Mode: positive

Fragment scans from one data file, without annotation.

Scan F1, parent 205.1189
189.088 100
205.119 35
159.149 23
190.089 17
147.066 10
103.087 8
90.073 8
191.085 7
72.044 5
187.181 4

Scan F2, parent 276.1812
158.136 100
260.150 71
276.181 54
232.155 37
186.131 23
147.084 17
73.047 13
261.152 11
159.138 9
218.103 7
274.166 6
233.157 6
214.162 5
170.100 5
191.092 4

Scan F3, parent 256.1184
240.087 100
73.047 47
166.068 35
256.118 23
212.129 22
241.089 17
94.029 9
242.085 6
166.104 5
240.159 5

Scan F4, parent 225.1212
225.121 100
155.118 34
177.120 33
169.058 12
156.121 3
178.123 3
56.062 3
124.037 2

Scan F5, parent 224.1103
224.110 100
192.084 10
208.079 9
120.045 6
73.047 4
176.053 1
105.073 1
135.026 1
209.081 1
148.076 1
177.060 1
150.050 1
221.123 1
91.054 1

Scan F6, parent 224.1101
192.084 100
224.110 53
208.079 24
193.087 13
220.115 11
120.044 8
194.082 4

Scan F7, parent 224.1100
134.060 100
224.110 52
208.079 34
73.047 14
180.121 11
135.063 6
208.152 5
105.057 4

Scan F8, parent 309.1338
219.084 100
309.134 100
293.103 95
73.047 50
147.066 20
294.105 11
220.086 8
161.042 5
75.026 5
177.073 4

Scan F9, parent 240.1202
240.120 100
224.089 14
73.047 11
225.091 2
168.081 1
166.065 1
74.047 1

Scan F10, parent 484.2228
224.096 100
208.065 40
103.057 28
252.128 22
73.047 20
223.088 17
468.192 14
484.223 12
225.098 11
81.034 9
152.057 8
75.026 4
469.193 4
264.127 4

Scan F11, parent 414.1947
73.047 100
398.164 39
267.123 33
75.026 32
414.195 27
399.166 11
296.150 10
179.052 8
268.126 8
74.046 6
146.063 6
58.065 5
400.164 5
91.057 4
397.169 4

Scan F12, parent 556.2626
296.136 100
540.232 81
73.047 73
556.263 58
280.105 41
324.167 34
541.234 33
103.058 28
295.128 21
297.137 19
542.231 12
325.169 7
281.106 6
219.086 5
298.134 5
322.151 5
336.167 5

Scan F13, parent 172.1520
158.136 100
130.105 88
172.152 22
57.070 12
159.138 10
131.107 8
55.054 5
128.032 4

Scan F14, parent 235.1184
117.073 100
191.092 62
147.066 31
219.087 24
73.047 10
192.094 9
118.075 8

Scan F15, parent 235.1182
117.073 100
191.092 61
147.066 30
219.087 23
73.047 10
192.093 9
118.075 8

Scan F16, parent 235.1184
117.073 100
191.092 61
147.066 30
219.087 24
174.095 13
73.047 11
192.094 9
118.075 8
190.126 6

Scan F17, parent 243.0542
147.066 100
243.054 92
227.023 71
148.067 12
73.047 12
228.024 9
149.063 7
229.020 6

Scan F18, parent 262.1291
105.073 100
163.061 69
147.066 64
70.029 64
205.108 55
73.047 43
248.113 24
174.095 20
217.095 19
117.037 12
88.076 11
164.061 8
206.109 7
148.067 7
100.058 7
142.068 6
106.074 6
207.105 5
103.057 5
149.063 4
133.068 4

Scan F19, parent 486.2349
73.047 100
218.103 95
470.204 35
486.235 18
75.026 14
219.104 14
471.205 13
147.066 10
267.123 6
472.203 6
100.058 6
220.101 5
74.047 5
368.190 5

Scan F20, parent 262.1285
105.073 100
163.061 67
147.066 64
70.029 63
205.108 58
73.047 42
174.095 28
248.113 27
202.126 25
217.095 18
218.157 14
88.076 11
117.037 11
206.109 8
164.062 8
148.067 7
128.107 7
100.058 7
142.068 7
207.105 6
106.074 6
103.057 6

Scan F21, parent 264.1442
105.073 100
163.061 68
205.108 65
70.029 60
147.066 59
73.047 46
248.114 31
174.095 30
217.095 23
88.076 12
206.109 9
164.062 8
117.037 8
100.058 7
142.068 7
148.067 7
103.057 7
106.075 6
207.105 6
133.068 6
127.039 6
89.042 5

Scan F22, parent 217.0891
128.043 100
201.058 80
185.063 63
89.042 27
73.047 27
202.060 23
186.066 18
217.089 16
141.055 11
129.044 11
59.031 7
187.061 7

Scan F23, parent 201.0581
127.039 100
201.058 15
185.063 9
128.043 5

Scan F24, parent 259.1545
171.120 100
245.139 98
81.070 57
147.066 28
246.141 17
169.105 17
172.123 11
73.047 9
149.045 7
259.155 6
142.081 5
247.138 5

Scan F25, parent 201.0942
143.070 100
111.044 67
201.094 13
115.075 9
144.074 7
141.073 5

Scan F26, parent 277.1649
187.115 100
261.134 23
69.070 23
188.118 11
171.084 7
73.047 7
147.066 5
97.065 4

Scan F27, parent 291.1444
201.094 100
275.113 34
202.097 13
111.044 12
141.073 10
73.047 8
291.144 6
276.115 6
75.026 5
185.063 4
83.049 4

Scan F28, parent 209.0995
119.049 100
73.047 72
193.068 56
209.099 14
120.053 8
194.070 7

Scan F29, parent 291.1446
201.095 100
111.044 81
275.113 31
141.073 9
73.047 8
291.145 6
202.097 6
75.026 5
185.063 4
276.115 4
83.049 4

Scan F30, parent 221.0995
131.049 100
205.068 68
73.047 49
221.099 46
206.071 9
132.053 8

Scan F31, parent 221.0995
131.049 100
205.068 71
73.047 49
221.100 46
206.071 9
132.053 8

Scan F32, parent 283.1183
267.087 100
283.118 76
193.068 67
73.047 32
268.089 17
239.129 15
194.071 7

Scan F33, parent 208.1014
208.101 100
192.070 10
136.061 3
193.071 1

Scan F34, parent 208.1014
208.101 100
192.070 11
188.110 1
193.071 1
74.042 1

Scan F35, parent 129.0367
115.075 100
69.070 11
97.065 10
116.079 6

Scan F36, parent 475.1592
475.159 100
459.128 87
227.032 87
73.047 28
460.129 26
315.103 14
461.126 13
299.071 11
228.033 10
357.113 9
147.066 8
217.071 8
431.132 5
233.102 4

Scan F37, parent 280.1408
280.141 100
264.110 87
265.111 18
266.108 7

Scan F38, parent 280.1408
280.141 100
264.110 83
265.111 16
73.047 9
266.108 5

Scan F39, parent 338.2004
129.073 100
203.092 44
73.047 23
234.134 14
338.200 13
102.074 13
130.075 10
204.094 6
322.169 5
56.050 5
58.065 5

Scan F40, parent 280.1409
280.141 100
264.110 79
265.111 16
266.108 5
73.047 5

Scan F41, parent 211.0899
121.040 100
211.090 52
195.059 27
122.043 7
196.061 5

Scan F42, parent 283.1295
283.130 100
193.079 65
267.098 51
73.047 13
268.100 9
194.082 8
239.140 5
267.171 4
269.097 3

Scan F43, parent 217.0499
217.050 100
216.042 7

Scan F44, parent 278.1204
160.076 100
262.090 17
188.107 12
278.120 10
161.079 9

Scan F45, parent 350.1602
350.160 100
232.116 56
334.129 53
73.047 18
335.132 13
57.070 8
233.118 7
260.147 4

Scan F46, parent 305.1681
174.092 100
233.129 56
305.168 36
173.084 12
175.095 10
202.123 10
261.160 7
232.120 6
234.132 6
216.102 5
246.131 4

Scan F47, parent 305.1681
305.168 100
246.131 11
289.137 5
245.123 5
73.047 4
232.116 4
247.133 2
86.060 2
132.084 1
303.152 1
290.139 1
273.141 1

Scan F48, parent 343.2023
327.207 100
299.212 22
160.112 20

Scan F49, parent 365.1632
73.047 100
75.026 36
157.068 21
215.092 15
69.034 15
147.066 15
117.037 11
231.087 9
91.058 8
129.073 7
103.058 6
365.163 6
141.074 6
259.082 6
189.077 5
74.048 5
85.029 4

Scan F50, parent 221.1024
147.066 100
205.071 57
103.058 46
73.047 34
177.076 31
131.089 14
148.067 12
163.097 9
206.073 7
149.063 6
168.063 6
221.102 6
178.078 6

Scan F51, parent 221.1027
147.066 100
103.058 58
205.072 41
177.077 32
73.047 29
148.067 12
149.063 8
163.097 6
206.073 5
178.078 4

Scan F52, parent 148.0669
73.047 100
103.058 37
148.067 11
104.059 6
59.049 4
66.021 4

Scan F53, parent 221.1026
147.066 100
205.072 55
73.047 45
103.058 40
177.077 34
148.067 9
206.073 8
221.103 6
149.063 4
163.097 4

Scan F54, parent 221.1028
103.058 100
205.072 98
73.047 80
177.077 66
148.067 26
149.063 16
206.073 15
221.103 12
178.078 9
104.059 7
207.070 5

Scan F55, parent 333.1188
243.069 100
317.087 35
211.042 25
73.047 14
244.071 14
147.066 7
318.088 6
193.068 5
301.092 4

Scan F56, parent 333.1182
243.069 100
317.087 20
73.047 19
211.042 19
244.071 13
153.018 12
318.089 5
245.067 4

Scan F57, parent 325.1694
309.138 100
325.169 62
310.139 19
311.136 11
253.130 5

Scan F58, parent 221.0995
221.100 100
205.068 49
206.071 6
75.026 4
193.104 3
192.097 3
179.089 2
73.047 2

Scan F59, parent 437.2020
73.047 100
189.076 18
147.066 18
75.026 11
103.058 10
292.134 8
319.158 7
347.153 6
205.107 6
191.092 6
157.068 5
74.048 4
421.172 4
217.108 4
117.037 4

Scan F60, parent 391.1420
301.092 100
375.111 34
211.042 23
73.047 22
302.094 19
376.113 9
147.066 7
285.061 5
303.091 4

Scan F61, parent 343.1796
327.149 100
343.180 29
328.150 23
73.047 17
253.130 14
329.147 9
254.130 4

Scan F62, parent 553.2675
537.238 100
73.047 75
298.177 74
538.240 43
259.118 37
283.118 37
345.173 34
419.192 26
539.238 21
373.168 17
147.066 15
299.178 13
357.137 11
255.123 11
447.187 10
420.194 7
346.175 7
540.238 6
374.170 6
284.120 5
57.070 5
333.137 5

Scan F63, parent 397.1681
397.168 100
381.137 79
73.047 61
307.118 60
219.048 20
382.139 12
308.120 11
75.026 3
